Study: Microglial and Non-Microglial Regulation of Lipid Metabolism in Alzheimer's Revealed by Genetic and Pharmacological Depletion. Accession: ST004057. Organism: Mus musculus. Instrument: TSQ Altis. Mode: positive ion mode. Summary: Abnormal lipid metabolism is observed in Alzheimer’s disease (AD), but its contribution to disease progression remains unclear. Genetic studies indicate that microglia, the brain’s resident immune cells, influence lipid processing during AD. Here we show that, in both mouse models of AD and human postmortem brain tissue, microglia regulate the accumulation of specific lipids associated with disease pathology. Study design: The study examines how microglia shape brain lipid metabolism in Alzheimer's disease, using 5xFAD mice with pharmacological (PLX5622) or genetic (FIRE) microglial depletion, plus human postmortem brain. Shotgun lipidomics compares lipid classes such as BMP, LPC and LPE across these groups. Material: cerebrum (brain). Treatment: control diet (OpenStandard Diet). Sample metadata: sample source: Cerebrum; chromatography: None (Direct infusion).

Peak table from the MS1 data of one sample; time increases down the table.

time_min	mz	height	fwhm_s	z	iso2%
9.04	780.7	2.1e6	5	1	-
9.04	793.6	1.9e6	128	-	-
9.04	799.6	1.7e6	7	1	-
9.04	804.6	1.7e6	125	1	-
9.04	806.6	1.7e6	126	1	-
9.04	783.6	1.6e6	128	1	-
9.04	779.6	1.6e6	4	-	-
9.04	753.6	1.5e6	128	-	-
9.04	803.6	1.4e6	125	-	-
9.04	777.6	1.4e6	7	-	-
9.04	802.6	1.4e6	125	-	-
9.04	752.5	1.2e6	128	-	-
9.04	786.6	1.2e6	128	1	-
9.04	778.6	1.2e6	127	-	-
9.04	833.6	1.2e6	128	-	-
9.04	820.7	1.2e6	127	1	-
9.04	808.6	1.1e6	127	1	-
9.04	776.5	1.1e6	128	-	-
9.04	758.6	9.9e5	127	-	-
9.04	835.6	9.3e5	128	1	-
9.04	759.6	9.0e5	128	-	-
9.04	771.6	8.5e5	128	-	-
9.04	854.6	8.4e5	125	1	-
9.04	860.6	8.2e5	127	1	-
9.04	772.6	8.2e5	7	-	-
9.04	822.6	7.8e5	125	1	-
9.04	844.6	7.3e5	127	1	-
9.04	830.5	7.3e5	127	1	-
9.04	824.6	6.6e5	125	1	-
9.04	828.5	6.4e5	127	-	-
9.04	846.6	6.3e5	5	-	-
9.04	862.7	6.3e5	127	1	-
9.04	853.6	6.2e5	125	-	-
9.04	829.6	5.8e5	127	-	-
9.04	899.6	5.6e5	5	1	-
9.04	897.5	5.1e5	5	-	-
9.04	858.7	4.5e5	127	-	-
9.04	827.6	4.5e5	127	-	-
9.04	864.6	4.3e5	125	-	-
9.04	916.6	4.1e5	128	1	-
9.04	878.6	4.1e5	128	-	-
9.04	869.6	4.0e5	128	-	-
9.04	876.5	4.0e5	128	-	-
9.04	870.6	4.0e5	128	-	-
9.04	946.6	4.0e5	7	-	-
9.04	866.6	3.8e5	127	-	-
9.04	871.6	3.6e5	128	-	-
9.04	920.6	3.2e5	127	-	-
9.04	887.6	3.2e5	129	-	-
9.07	350.2	4.5e6	7	1	-
9.07	765.6	2.5e6	128	-	-
9.07	840.6	2.3e6	128	1	-
9.07	738.6	1.9e6	7	-	-
9.07	764.6	1.7e6	7	-	-
9.07	501.3	1.7e6	4	-	-
9.07	754.6	1.6e6	128	1	-
9.07	737.6	1.6e6	7	-	-
9.07	739.6	1.5e6	128	-	-
9.07	457.3	1.5e6	7	1	-
9.07	545.4	1.5e6	5	1	-
9.07	746.6	1.4e6	5	-	-
9.07	756.5	1.3e6	127	1	-
9.07	838.6	1.3e6	128	1	-
9.07	547.4	1.3e6	7	1	-
9.07	617.4	1.2e6	7	1	30
9.07	613.4	1.2e6	128	1	-
9.07	749.4	1.2e6	7	-	-
9.07	502.3	1.1e6	4	1	-
9.07	748.4	1.1e6	7	-	-
9.07	742.6	1.1e6	7	1	-
9.07	750.4	1.0e6	7	1	-
9.07	537.4	9.9e5	7	1	-
9.07	736.6	9.2e5	128	-	-
9.07	653.5	9.2e5	128	1	28
9.07	797.6	9.1e5	7	-	-
9.07	400.2	8.6e5	7	-	-
9.07	745.6	8.3e5	5	-	-
9.07	466.3	7.1e5	7	-	-
9.07	535.1	7.0e5	4	1	-
9.07	773.6	6.9e5	7	-	-
9.07	583.2	6.8e5	7	-	-
9.07	453.2	6.8e5	5	-	-
9.07	541.3	6.7e5	7	1	-
9.07	401.2	6.3e5	7	1	-
9.07	544.4	5.7e5	7	-	-
9.07	623.4	5.7e5	128	-	-
9.07	596.2	5.5e5	7	-	-
9.07	733.5	5.5e5	7	-	-
9.07	632.2	5.5e5	130	-	-
9.07	621.4	5.4e5	127	1	-
9.07	627.4	5.4e5	7	1	-
9.07	599.0	5.3e5	9	-	-
9.07	913.8	5.2e5	128	1	-
9.07	631.5	5.1e5	128	-	-
9.07	533.2	4.8e5	7	-	-
9.07	467.3	4.7e5	7	-	-
9.07	496.2	4.6e5	4	-	-
9.07	559.4	4.5e5	7	-	-
9.07	549.3	4.4e5	7	1	-
9.07	852.5	4.4e5	7	-	-
